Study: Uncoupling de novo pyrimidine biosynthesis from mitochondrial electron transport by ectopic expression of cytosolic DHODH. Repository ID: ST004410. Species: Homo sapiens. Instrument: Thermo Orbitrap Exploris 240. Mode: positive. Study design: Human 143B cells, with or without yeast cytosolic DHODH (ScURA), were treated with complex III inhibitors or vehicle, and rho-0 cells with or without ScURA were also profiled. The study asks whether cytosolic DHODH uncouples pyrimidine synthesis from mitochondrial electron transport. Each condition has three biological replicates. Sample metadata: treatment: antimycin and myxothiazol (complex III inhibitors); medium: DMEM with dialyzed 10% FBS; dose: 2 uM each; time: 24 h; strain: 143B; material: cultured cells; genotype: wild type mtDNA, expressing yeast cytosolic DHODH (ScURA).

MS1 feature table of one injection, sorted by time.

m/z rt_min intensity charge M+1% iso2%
285.133 2.47 2.4e5 - - -
225.196 2.47 2.1e5 - - -
244.264 2.47 2.1e5 - - -
165.076 2.47 2.0e5 - - -
313.176 2.47 1.9e5 - - -
127.087 2.47 1.7e5 - - -
262.144 2.47 1.7e5 - - -
285.098 2.47 1.6e5 - - -
399.213 2.47 1.5e5 - - -
103.087 2.47 1.4e5 - - -
212.164 2.47 1.4e5 - - -
400.244 2.47 1.4e5 - - -
110.071 2.47 1.4e5 - - -
240.171 2.47 1.3e5 - - -
99.055 2.47 1.1e5 - - -
230.175 2.47 1.1e5 - - -
227.175 2.47 1.1e5 - - -
388.254 2.47 1.0e5 1 18 -
193.134 2.47 9.8e4 - - -
432.280 2.47 9.7e4 - - -
155.118 2.47 8.6e4 - - -
299.306 2.47 8.5e4 - - -
318.300 2.47 8.4e4 - - -
476.307 2.47 7.5e4 - - -
298.347 2.47 7.3e4 - - -
117.066 2.47 7.2e4 - - -
86.097 2.47 7.1e4 - - -
288.253 2.47 6.9e4 - - -
365.207 2.47 6.7e4 - - -
162.058 2.49 1.1e6 - - -
122.096 2.49 1.1e6 - - -
204.123 2.49 8.8e5 - - -
176.038 2.49 7.5e5 - - -
198.149 2.49 6.2e5 - - -
184.133 2.49 5.8e5 - - -
326.207 2.49 5.5e5 - - -
242.284 2.49 5.4e5 1 22 -
253.128 2.49 5.1e5 - - -
116.107 2.49 5.1e5 - - -
299.094 2.49 5.0e5 - - -
250.129 2.49 4.6e5 - - -
96.044 2.49 4.4e5 - - -
263.139 2.49 4.3e5 - - -
166.050 2.49 4.1e5 - - -
204.087 2.49 4.0e5 - - -
295.165 2.49 4.0e5 - - -
175.087 2.49 3.8e5 - - -
228.123 2.49 3.8e5 - - -
219.076 2.49 3.7e5 - - -
198.112 2.49 3.6e5 - - -
277.118 2.49 3.6e5 - - -
314.181 2.49 3.4e5 - - -
237.123 2.49 3.3e5 - - -
286.176 2.49 3.3e5 - - -
223.108 2.49 3.3e5 - - -
283.122 2.49 3.1e5 - - -
216.159 2.49 3.1e5 - - -
190.053 2.49 3.0e5 - - -
369.213 2.49 2.8e5 - - -
202.144 2.49 2.8e5 - - -
161.092 2.49 2.7e5 - - -
281.150 2.49 2.7e5 - - -
217.155 2.49 2.6e5 - - -
206.139 2.49 2.5e5 - - -
194.081 2.49 2.5e5 - - -
280.129 2.49 2.5e5 - - -
243.134 2.49 2.3e5 - - -
414.333 2.49 2.2e5 - - -
312.192 2.49 2.2e5 - - -
357.213 2.49 2.2e5 - - -
186.076 2.49 2.1e5 - - -
311.185 2.49 2.1e5 - - -
91.054 2.49 2.0e5 - - -
89.071 2.49 2.0e5 - - -
154.086 2.49 1.9e5 - - -
375.130 2.49 1.8e5 - - -
130.086 2.49 1.7e5 - - -
232.118 2.49 1.7e5 - - -
274.274 2.49 1.6e5 - - -
334.295 2.49 1.6e5 - - -
186.112 2.49 1.6e5 - - -
212.128 2.49 1.6e5 - - -
209.154 2.49 1.6e5 - - -
392.218 2.49 1.5e5 - - -
314.269 2.49 1.4e5 - - -
196.097 2.49 1.4e5 - - -
217.107 2.49 1.4e5 - - -
180.102 2.49 1.4e5 - - -
183.102 2.49 1.4e5 - - -
168.102 2.49 1.4e5 - - -
316.285 2.49 1.4e5 - - -
182.118 2.49 1.3e5 - - -
126.091 2.49 1.3e5 - - -
156.138 2.49 1.3e5 - - -
152.107 2.49 1.2e5 - - -
224.128 2.49 1.1e5 - - -
134.081 2.49 1.1e5 - - -
257.150 2.49 1.1e5 - - -
178.086 2.49 1.1e5 - - -
116.071 2.49 1.1e5 - - -
226.926 2.49 1.1e5 - - -
256.166 2.49 1.1e5 - - -
222.113 2.49 1.0e5 - - -
169.086 2.49 1.0e5 - - -
187.144 2.49 9.8e4 - - -
200.128 2.49 9.3e4 - - -
227.128 2.49 9.0e4 - - -
199.096 2.49 8.4e4 - - -
169.133 2.49 8.4e4 - - -
195.113 2.49 8.4e4 - - -
402.358 2.49 8.1e4 - - -
76.075 2.49 7.9e4 - - -
210.111 2.49 7.6e4 - - -
113.071 2.49 7.5e4 - - -
231.159 2.49 7.3e4 - - -
336.181 2.49 7.0e4 - - -
218.102 2.49 6.7e4 - - -
260.160 2.50 1.1e6 - - -
190.107 2.50 9.6e5 - - -
188.128 2.50 6.7e5 - - -
478.108 2.50 6.3e5 1 21 -
209.102 2.50 5.7e5 - - -
263.096 2.50 4.5e5 - - -
537.152 2.50 3.9e5 - - -
294.145 2.50 3.7e5 - - -
188.092 2.50 3.6e5 - - -
139.050 2.50 3.5e5 - - -
147.076 2.50 3.3e5 - - -
172.097 2.50 3.0e5 - - -
509.185 2.50 3.0e5 1 39 -
313.122 2.50 2.8e5 - - -
140.071 2.50 2.7e5 - - -
214.107 2.50 2.5e5 - - -
253.118 2.50 2.3e5 - - -
221.095 2.50 2.2e5 - - -
132.102 2.50 2.1e5 - - -
269.161 2.50 1.9e5 - - -
97.040 2.50 1.7e5 - - -
342.203 2.50 1.7e5 - - -
274.140 2.50 1.5e5 - - -
244.154 2.50 1.4e5 - - -
128.071 2.50 1.2e5 - - -
217.118 2.50 1.1e5 - - -
142.086 2.50 1.1e5 - - -
315.301 2.50 1.1e5 - - -
216.123 2.50 1.1e5 - - -
83.060 2.50 1.0e5 - - -
200.092 2.50 7.6e4 - - -
102.055 2.50 7.4e4 - - -
142.123 2.50 7.4e4 - - -
120.066 2.50 7.2e4 - - -
246.170 2.50 7.0e4 - - -
150.055 2.52 1.0e6 1 7 -
282.142 2.52 1.5e5 - - -
399.028 2.52 1.1e5 - - -
336.275 2.52 8.5e4 - - -
302.111 2.52 7.4e4 - - -
156.981 2.53 1.6e5 - - -
146.165 2.55 1.2e5 - - -
212.033 2.55 8.6e4 - - -
203.103 2.55 6.6e4 - - -
174.112 2.57 1.9e5 - - -
144.982 2.57 8.6e4 - - -
156.102 2.58 1.3e5 - - -
256.059 2.60 7.2e4 - - -
296.051 2.60 6.6e4 - - -
128.953 2.63 1.2e5 - - -
304.291 2.64 1.3e5 - - -
184.097 2.66 3.7e5 - - -
232.154 2.69 7.3e5 1 12 -
304.288 2.69 1.3e5 - - -
413.266 2.69 7.7e4 - - -
190.107 2.70 6.7e5 - - -
304.309 2.70 1.2e5 - - -
339.621 2.70 6.7e4 - - -
90.055 2.72 2.1e5 - - -
481.212 2.72 1.2e5 - - -
305.298 2.72 9.9e4 - - -
195.123 2.74 4.1e5 - - -
226.926 2.74 1.0e5 - - -
266.113 2.74 9.0e4 - - -
435.177 2.74 8.1e4 - - -
166.086 2.75 6.5e5 - - -
220.108 2.75 3.8e5 - - -
220.093 2.75 7.2e4 - - -
220.104 2.77 1.3e5 - - -
399.128 2.77 1.3e5 - - -
60.525 2.77 7.9e4 - - -
220.110 2.78 1.0e6 - - -
220.124 2.78 9.5e5 - - -
475.170 2.78 2.8e5 1 19 -
90.055 2.78 2.6e5 - - -
220.106 2.78 2.2e5 - - -
377.146 2.78 1.8e5 1 35 -
242.092 2.78 1.3e5 - - -
220.162 2.78 1.3e5 - - -
242.107 2.78 1.2e5 - - -
265.085 2.78 8.8e4 - - -
116.034 2.78 7.7e4 - - -
98.024 2.80 1.8e5 - - -
220.132 2.80 1.7e5 - - -
323.181 2.80 1.3e5 - - -
469.196 2.80 7.8e4 - - -
746.267 2.80 7.3e4 - - -
610.185 2.80 7.0e4 - - -
258.074 2.81 1.0e6 - - -
221.115 2.81 7.0e5 1 10 -
505.175 2.81 3.3e5 1 36 -
454.192 2.81 1.7e5 - - -
60.525 2.81 8.5e4 - - -
581.170 2.81 8.5e4 - - -
280.056 2.81 8.4e4 - - -
83.050 2.81 7.0e4 - - -
716.262 2.81 7.0e4 - - -
346.074 2.81 6.9e4 - - -
213.095 2.81 6.8e4 - - -
724.286 2.81 6.7e4 - - -
483.193 2.83 8.5e5 1 25 5
134.027 2.83 1.9e5 - - -
246.114 2.83 1.7e5 - - -
304.074 2.83 1.4e5 - - -
226.926 2.83 1.4e5 - - -
305.110 2.83 9.5e4 - - -
157.170 2.83 6.9e4 - - -
447.215 2.83 6.7e4 - - -
178.107 2.85 1.2e5 - - -
362.059 2.85 1.1e5 - - -
150.112 2.85 1.0e5 - - -
383.218 2.85 8.8e4 - - -
521.148 2.85 7.6e4 - - -
260.072 2.85 6.8e4 - - -
76.075 2.85 6.7e4 - - -
220.130 2.86 3.6e5 - - -
305.135 2.86 1.1e5 - - -
220.096 2.86 1.1e5 - - -
243.097 2.86 9.8e4 - - -
259.077 2.86 8.8e4 - - -
220.127 2.88 3.7e5 - - -
480.232 2.88 1.4e5 - - -
327.106 2.88 1.1e5 - - -
499.167 2.88 1.0e5 - - -
324.092 2.88 8.5e4 - - -
132.066 2.88 7.3e4 - - -
453.188 2.89 6.9e5 - - -
264.082 2.89 6.0e5 - - -
220.133 2.89 1.4e5 - - -
194.085 2.91 9.2e5 - - -
195.123 2.94 3.8e5 - - -
306.122 2.94 2.2e5 - - -
261.135 2.94 8.4e4 - - -
182.056 2.94 7.2e4 - - -
120.081 2.95 4.9e5 - - -
594.210 2.97 8.1e4 - - -
616.191 2.97 7.7e4 - - -
276.127 2.97 6.8e4 - - -
328.139 2.98 7.7e4 - - -
268.104 3.02 5.3e5 1 15 -
98.071 3.02 1.8e5 - - -
85.076 3.02 1.8e5 - - -
205.118 3.05 1.0e5 - - -
290.124 3.05 8.8e4 - - -
246.145 3.08 1.7e5 - - -
419.063 3.08 8.4e4 - - -
397.081 3.09 3.2e5 1 23 -
586.187 3.09 1.6e5 1 35 -
309.127 3.09 1.6e5 1 23 -
391.073 3.09 1.6e5 - - -
208.064 3.11 8.2e4 - - -
212.090 3.11 6.7e4 - - -
194.085 3.12 1.1e6 - - -
314.092 3.12 1.2e5 - - -
255.098 3.12 9.1e4 - - -
608.169 3.12 9.0e4 - - -
268.127 3.12 7.0e4 - - -
250.043 3.17 8.1e4 - - -
355.123 3.17 7.5e4 - - -
376.102 3.20 2.3e5 - - -
136.062 3.23 3.2e5 - - -
96.045 3.23 1.5e5 - - -
85.076 3.25 1.2e5 - - -
315.159 3.27 7.0e4 - - -
146.118 3.31 2.0e5 - - -
192.069 3.33 2.3e5 - - -
115.087 3.33 1.4e5 - - -
342.203 3.33 8.0e4 - - -
214.051 3.34 1.4e5 - - -
189.073 3.37 8.1e5 1 7 -
121.084 3.37 4.6e5 - - -
149.060 3.37 2.8e5 - - -
114.066 3.37 1.4e5 - - -
263.110 3.37 8.0e4 - - -
132.102 3.39 5.1e5 - - -
216.066 3.39 2.3e5 - - -
212.099 3.39 2.0e5 - - -
103.054 3.40 2.3e5 - - -
100.039 3.40 1.3e5 - - -
209.069 3.40 7.5e4 - - -
316.137 3.42 1.1e5 - - -
210.050 3.44 1.0e6 - - -
294.155 3.44 3.9e5 - - -
212.091 3.44 2.7e5 - - -
276.144 3.44 1.1e5 - - -
367.198 3.44 8.2e4 - - -
120.077 3.44 8.1e4 - - -
166.080 3.45 5.5e5 - - -
193.095 3.45 2.1e5 - - -
230.248 3.45 1.8e5 - - -
213.095 3.45 1.2e5 - - -
548.297 3.45 8.8e4 - - -
175.108 3.45 8.2e4 - - -
166.081 3.47 1.2e6 1 15 -
237.087 3.47 7.3e5 - - -
166.079 3.47 4.8e5 - - -
281.051 3.47 9.4e4 - - -
255.145 3.47 8.8e4 - - -
121.078 3.47 7.5e4 - - -
166.090 3.48 1.1e6 - - -
214.091 3.48 7.1e5 - - -
259.069 3.48 3.9e5 1 14 -
421.138 3.48 2.2e5 - - -
241.128 3.48 1.2e5 - - -
331.002 3.48 9.0e4 - - -
548.136 3.48 8.6e4 - - -
371.316 3.48 8.2e4 - - -
195.123 3.50 3.9e5 - - -
397.111 3.50 1.8e5 1 26 -
361.075 3.50 1.7e5 - - -
328.197 3.50 1.4e5 - - -
226.925 3.50 1.3e5 - - -
144.081 3.50 8.2e4 - - -
227.139 3.50 6.7e4 - - -
168.093 3.51 8.1e5 1 11 -
188.068 3.51 7.7e5 - - -
237.087 3.51 7.0e5 1 13 -
353.147 3.51 1.5e5 1 31 -
556.363 3.51 1.3e5 1 41 -
166.065 3.51 1.0e5 - - -
387.085 3.51 9.8e4 - - -
331.165 3.51 9.4e4 - - -
478.255 3.51 8.8e4 - - -
132.053 3.51 7.8e4 - - -
226.928 3.51 7.6e4 - - -
166.092 3.53 6.8e5 - - -
207.113 3.53 2.9e5 1 12 -
107.049 3.53 2.5e5 - - -
377.174 3.53 1.8e5 - - -
219.033 3.53 1.1e5 - - -
239.106 3.53 9.5e4 - - -
482.089 3.53 8.0e4 - - -
190.086 3.54 5.8e5 1 12 -
214.099 3.54 1.3e5 - - -
423.183 3.54 9.8e4 - - -
77.039 3.54 8.6e4 - - -
288.253 3.54 7.3e4 - - -
104.058 3.54 6.8e4 - - -
167.083 3.56 6.8e5 1 11 -
552.164 3.56 1.2e5 - - -
409.067 3.56 1.1e5 - - -
406.207 3.56 1.1e5 - - -
184.118 3.56 9.9e4 - - -
341.182 3.56 8.6e4 - - -
204.042 3.56 8.6e4 - - -
232.129 3.56 7.8e4 - - -
315.165 3.56 7.3e4 - - -
239.103 3.56 7.1e4 - - -
131.049 3.58 7.6e5 - - -
203.103 3.58 3.5e5 - - -
332.170 3.58 2.4e5 1 23 -
178.006 3.58 1.5e5 - - -
121.078 3.58 1.2e5 - - -
118.065 3.58 1.0e5 - - -
330.009 3.58 8.5e4 - - -
506.116 3.58 7.7e4 - - -
104.062 3.58 7.7e4 - - -
148.076 3.58 7.5e4 - - -
117.066 3.58 7.1e4 - - -
404.218 3.59 7.5e5 1 25 8
103.054 3.59 6.7e5 - - -
459.285 3.59 1.0e5 - - -
139.098 3.59 7.4e4 - - -
732.554 3.59 7.0e4 - - -
130.050 3.61 5.4e5 - - -
166.098 3.61 1.8e5 - - -
186.076 3.61 1.1e5 - - -
91.054 3.61 1.0e5 - - -
212.088 3.61 1.0e5 - - -
295.028 3.61 7.5e4 - - -
339.621 3.61 7.2e4 - - -
195.123 3.62 4.3e5 - - -
166.093 3.62 4.2e5 - - -
167.092 3.62 3.8e5 - - -
384.177 3.62 1.1e5 - - -
166.057 3.62 9.9e4 - - -
120.085 3.62 9.8e4 - - -
244.064 3.62 9.1e4 - - -
119.070 3.62 6.9e4 - - -
167.084 3.64 4.8e5 - - -
371.193 3.64 1.5e5 - - -
120.084 3.64 8.4e4 - - -
330.060 3.64 6.8e4 - - -
